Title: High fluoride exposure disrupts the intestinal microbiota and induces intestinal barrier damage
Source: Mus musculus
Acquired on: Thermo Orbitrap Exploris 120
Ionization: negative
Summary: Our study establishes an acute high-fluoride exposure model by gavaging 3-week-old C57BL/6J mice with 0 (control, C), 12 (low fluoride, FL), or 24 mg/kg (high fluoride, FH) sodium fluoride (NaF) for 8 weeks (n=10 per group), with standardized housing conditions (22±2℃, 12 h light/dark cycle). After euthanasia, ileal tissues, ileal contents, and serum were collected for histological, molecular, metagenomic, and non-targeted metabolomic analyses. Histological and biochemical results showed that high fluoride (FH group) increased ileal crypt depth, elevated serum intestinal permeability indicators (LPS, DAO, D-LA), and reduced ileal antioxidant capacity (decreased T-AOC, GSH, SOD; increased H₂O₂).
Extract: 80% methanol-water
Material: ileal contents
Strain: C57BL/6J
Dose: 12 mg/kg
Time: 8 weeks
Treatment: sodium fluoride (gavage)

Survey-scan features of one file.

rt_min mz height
3.62 489.197 4.6e5
3.63 599.245 6.3e5
3.63 294.098 1.0e6
3.63 473.108 8.7e5
3.63 408.151 6.0e5
3.63 535.181 5.9e5
3.64 415.102 2.3e6
3.64 557.140 6.5e5
3.64 496.244 4.3e5
3.64 367.012 4.1e5
3.64 89.024 3.5e6
3.64 241.108 1.8e6
3.64 239.092 1.8e6
3.64 685.299 9.7e5
3.64 335.125 7.5e5
3.64 565.191 6.8e5
3.64 549.254 5.7e5
3.65 535.108 2.2e6
3.65 679.299 2.0e6
3.65 225.113 1.7e6
3.65 212.092 1.0e6
3.65 409.059 6.9e5
3.65 633.292 5.9e5
3.65 381.227 5.4e5
3.65 72.922 5.0e5
3.65 275.103 5.0e5
3.65 651.282 4.4e5
3.65 293.098 4.3e5
3.65 320.117 4.0e5
3.65 565.266 4.0e5
3.65 243.061 4.0e5
3.65 516.262 1.4e6
3.65 467.166 1.3e6
3.65 609.145 8.0e5
3.65 674.284 5.3e5
3.65 192.066 4.3e5
3.66 387.092 1.3e6
3.66 515.287 1.2e6
3.66 217.108 7.1e5
3.66 427.196 4.2e5
3.67 671.301 1.7e6
3.67 380.174 1.7e6
3.67 648.299 1.6e6
3.67 365.080 1.2e6
3.67 364.178 7.5e5
3.67 427.233 7.0e5
3.67 317.124 6.2e5
3.67 244.004 4.7e5
3.67 247.543 4.4e5
3.67 131.071 1.1e6
3.68 89.024 3.4e6
3.68 294.601 9.6e5
3.68 379.211 7.2e5
3.68 461.108 6.3e5
3.68 259.154 5.4e5
3.68 261.134 1.1e6
3.68 237.080 8.9e5
3.68 121.029 6.3e5
3.68 417.118 5.3e5
3.69 392.137 1.3e6
3.69 495.118 1.3e6
3.69 508.221 6.8e5
3.69 604.273 4.6e5
3.69 172.097 7.9e5
3.69 435.223 4.8e5
3.70 307.085 7.3e5
3.70 487.124 4.9e5
3.71 457.113 2.7e6
3.71 283.061 2.1e6
3.71 503.119 1.2e6
3.71 537.080 8.3e5
3.71 405.171 6.5e5
3.71 501.103 4.9e5
3.71 511.284 4.4e5
3.71 241.071 8.8e5
3.71 633.293 5.3e5
3.71 564.098 5.3e5
3.71 206.082 1.9e6
3.71 692.332 5.4e5
3.72 207.070 6.3e5
3.72 685.299 6.8e5
3.72 525.270 5.4e5
3.73 173.081 1.7e6
3.73 641.290 1.7e6
3.73 399.165 1.6e6
3.73 369.064 5.6e5
3.73 637.177 4.6e5
3.73 552.266 4.4e5
3.73 398.138 4.2e5
3.73 494.093 2.5e6
3.73 202.108 1.2e6
3.73 269.045 1.1e6
3.73 293.106 8.1e5
3.73 899.178 5.2e5
3.73 768.319 5.1e5
3.73 298.042 5.0e5
3.74 431.097 2.7e6
3.74 909.207 1.0e6
3.74 75.256 7.1e5
3.74 273.134 4.6e5
3.74 266.103 4.5e5
3.74 547.238 1.4e6
3.74 893.353 7.0e5
3.74 413.123 6.3e5
3.74 383.170 5.6e5
3.74 669.274 5.2e5
3.74 75.312 5.1e5
3.74 676.297 4.7e5
3.74 417.212 4.2e5
3.75 187.007 3.0e6
3.75 163.040 2.8e6
3.75 379.211 2.4e6
3.75 369.111 1.8e6
3.75 361.149 1.1e6
3.75 870.350 5.6e5
3.75 501.186 4.6e5
3.75 962.383 4.6e5
3.75 290.106 4.1e5
3.75 560.265 2.3e6
3.75 516.262 1.1e6
3.75 231.077 8.1e5
3.75 672.286 7.4e5
3.75 425.217 4.6e5
3.75 303.090 4.3e5
3.76 264.087 1.9e6
3.76 75.256 8.9e5
3.76 242.139 8.3e5
3.76 423.168 7.6e5
3.76 695.289 7.4e5
3.76 469.208 6.3e5
3.76 75.312 6.0e5
3.76 393.118 4.4e5
3.76 595.128 4.2e5
3.76 530.225 7.3e5
3.76 463.086 4.7e5
3.76 598.265 4.0e5
3.77 472.254 6.2e5
3.77 579.207 4.2e5
3.78 669.304 2.3e6
3.78 371.127 1.2e6
3.78 498.252 1.1e6
3.78 530.330 6.9e5
3.78 405.157 6.3e5
3.78 565.191 4.8e5
3.78 692.305 2.8e6
3.78 565.119 2.2e6
3.78 403.142 1.9e6
3.78 621.265 7.1e5
3.78 530.320 5.6e5
3.78 513.197 4.5e5
3.78 365.196 4.4e5
3.79 251.059 2.8e6
3.79 790.357 7.0e5
3.79 408.205 5.1e5
3.79 397.110 4.3e5
3.79 245.092 1.9e6
3.79 329.103 5.4e5
3.80 305.106 1.6e6
3.80 75.149 1.4e6
3.80 568.255 1.1e6
3.80 125.068 9.5e5
3.80 662.797 7.9e5
3.80 379.012 4.3e5
3.80 281.114 4.2e5
3.80 648.199 4.1e5
3.80 383.127 2.7e6
3.80 220.061 2.0e6
3.80 535.108 1.8e6
3.80 904.935 1.5e6
3.80 928.440 7.9e5
3.80 388.179 5.8e5
3.80 499.218 4.0e5
3.81 206.082 1.2e6
3.81 654.297 1.1e6
3.81 381.191 8.9e5
3.81 421.153 5.5e5
3.81 75.256 5.1e5
3.81 363.180 4.9e5
3.81 234.056 4.5e5
3.81 397.222 4.4e5
3.81 228.087 4.0e5
3.81 344.653 3.2e6
3.81 560.265 1.6e6
3.81 336.148 1.1e6
3.81 431.098 9.9e5
3.81 351.217 7.9e5
3.81 547.275 6.4e5
3.81 75.260 5.5e5
3.81 215.092 4.8e5
3.82 197.807 1.4e6
3.82 525.270 1.0e6
3.82 482.286 8.4e5
3.82 927.939 8.3e5
3.82 384.130 6.6e5
3.82 497.111 5.5e5
3.82 693.309 9.5e5
3.82 352.124 5.6e5
3.82 527.250 5.3e5
3.82 367.212 4.6e5
3.82 376.142 4.4e5
3.83 669.805 1.3e6
3.83 345.155 1.3e6
3.83 165.055 7.8e5
3.83 407.173 5.2e5
3.83 485.166 1.0e6
3.83 259.118 8.2e5
3.83 473.322 6.9e5
3.83 544.257 6.3e5
3.83 553.191 5.4e5
3.83 500.344 4.6e5
3.83 264.087 4.5e5
3.83 261.134 4.2e5
3.83 289.165 4.2e5
3.84 236.092 1.8e6
3.84 359.206 6.7e5
3.84 466.291 5.9e5
3.84 305.124 5.3e5
3.84 485.220 4.6e5
3.84 380.174 2.3e6
3.84 823.909 8.6e5
3.84 545.259 6.1e5
3.84 834.282 4.9e5
3.84 629.264 4.1e5
3.85 607.129 2.5e6
3.85 433.113 2.5e6
3.85 385.143 1.9e6
3.85 526.247 1.5e6
3.85 287.149 1.4e6
3.85 740.278 8.9e5
3.85 395.206 5.6e5
3.85 248.092 4.0e5
3.85 393.064 2.0e6
3.85 815.390 9.0e5
3.85 117.019 6.0e5
3.85 171.066 4.4e5
3.86 546.273 1.8e6
3.86 838.913 9.3e5
3.86 409.106 7.1e5
3.86 838.389 4.0e5
3.86 507.258 8.5e5
3.86 383.206 4.8e5
3.86 350.997 4.7e5
3.86 909.349 4.1e5
3.87 581.270 2.5e6
3.87 662.295 1.3e6
3.87 864.291 1.3e6
3.87 598.264 9.9e5
3.87 132.571 8.4e5
3.87 519.142 6.6e5
3.87 231.123 1.6e6
3.87 530.599 5.4e5
3.87 275.186 5.2e5
3.87 469.280 4.1e5
3.87 187.097 4.0e5
3.88 535.373 2.2e6
3.88 381.100 1.6e6
3.88 379.211 1.5e6
3.88 241.107 9.8e5
3.88 311.055 9.8e5
3.88 254.054 7.1e5
3.88 513.232 5.6e5
3.88 287.611 4.5e5
3.88 851.111 2.6e6
3.88 519.113 2.3e6
3.88 517.098 1.7e6
3.88 337.038 1.6e6
3.88 553.074 1.2e6
3.88 881.121 9.6e5
3.88 701.367 5.6e5
3.88 204.066 4.2e5
3.88 646.325 2.7e6
3.88 525.302 8.5e5
3.88 658.325 5.6e5
3.88 399.166 4.1e5
3.89 597.277 2.5e6
3.89 373.185 2.1e6
3.89 283.061 8.0e5
3.89 348.147 6.6e5
3.89 578.122 6.3e5
3.89 420.194 4.9e5
3.89 861.918 4.2e5
3.89 943.489 4.0e5
3.89 315.123 4.0e5
3.89 335.022 2.7e6
3.89 473.257 1.4e6
3.89 515.267 1.2e6
3.89 345.227 1.1e6
3.89 419.191 1.0e6
3.89 503.231 7.9e5
3.89 526.280 5.6e5
3.90 75.009 1.8e6
3.90 377.195 1.2e6
3.90 484.273 7.4e5
3.90 366.101 3.9e5
3.90 347.206 5.9e5
3.90 374.163 5.8e5
3.90 842.311 4.2e5
3.90 426.168 4.1e5
3.91 609.386 2.3e6
3.91 670.312 1.1e6
3.91 383.170 1.0e6
3.91 599.356 6.4e5
3.91 940.947 5.2e5
3.91 452.240 4.1e5
3.91 607.129 2.4e6
3.91 469.265 2.3e6
3.91 333.639 1.7e6
3.91 721.308 1.4e6
3.91 239.128 7.2e5
3.92 581.270 2.9e6
3.92 286.603 2.6e6
3.92 409.095 5.0e5
3.92 317.069 4.6e5
3.92 524.298 2.4e6
3.92 494.288 9.8e5
3.92 647.306 7.7e5
3.92 303.606 5.4e5
3.92 291.090 4.7e5
3.92 305.115 4.7e5
3.93 343.211 3.4e6
3.93 577.118 1.8e6
3.93 162.839 1.4e6
3.93 160.842 1.4e6
3.93 713.311 1.1e6
3.93 427.066 7.2e5
3.93 381.227 2.2e6
3.93 481.220 1.7e6
3.93 195.810 1.3e6
3.93 571.252 8.5e5
3.93 375.165 8.3e5
3.93 483.204 6.3e5
3.93 164.836 5.7e5
3.94 329.102 8.9e5
3.94 543.262 7.7e5
3.94 187.861 5.4e5
3.94 389.090 5.1e5
3.94 339.101 4.8e5
3.94 544.293 2.7e6
3.94 467.213 2.6e6
3.94 582.272 1.6e6
3.94 469.281 1.1e6
3.95 508.236 1.4e6
3.95 235.064 1.4e6
3.95 287.105 9.5e5
3.96 590.209 3.0e6
3.96 561.365 2.1e6
3.96 615.211 1.2e6
3.96 848.296 1.9e6
3.96 207.994 1.4e6
3.97 295.599 2.5e6
3.97 128.822 2.4e6
3.98 436.237 1.4e6
3.99 389.162 1.3e6
4.01 128.569 3.4e6
4.01 128.823 3.1e6
4.02 75.149 2.2e6
4.03 365.080 1.8e6
4.03 161.045 1.4e6
4.04 501.271 2.3e6
4.04 259.064 3.1e6
4.04 532.281 1.8e6
4.05 852.328 2.1e6
4.05 514.419 1.5e6
4.06 582.271 1.3e6
4.06 286.603 1.1e6
4.07 526.246 1.9e6
4.07 389.162 1.3e6
4.07 392.156 1.1e6
4.08 862.277 1.5e6
4.08 434.221 1.0e6
4.08 576.266 8.8e5
4.08 954.476 3.3e6
4.08 653.338 1.9e6
4.08 834.319 6.5e5
4.09 485.192 2.6e6
4.09 952.460 1.9e6
4.09 243.123 1.3e6
4.09 128.068 1.2e6
4.09 423.074 1.1e6
4.09 458.275 2.9e6
4.09 448.236 2.4e6
4.09 535.338 1.8e6
4.09 547.385 1.1e6
4.09 646.326 7.7e5
4.09 913.388 5.1e5
4.10 789.195 1.4e6
4.10 352.000 1.0e6
4.10 791.247 9.9e5
4.10 270.049 9.7e5
4.10 367.048 7.9e5
4.10 526.283 6.6e5
4.10 467.264 2.6e6
4.10 356.153 1.7e6
4.10 554.314 1.3e6
4.10 129.055 8.5e5
4.11 352.121 1.7e6
4.11 599.356 9.8e5
4.11 348.973 9.0e5
4.11 229.107 8.8e5
4.11 459.278 7.7e5
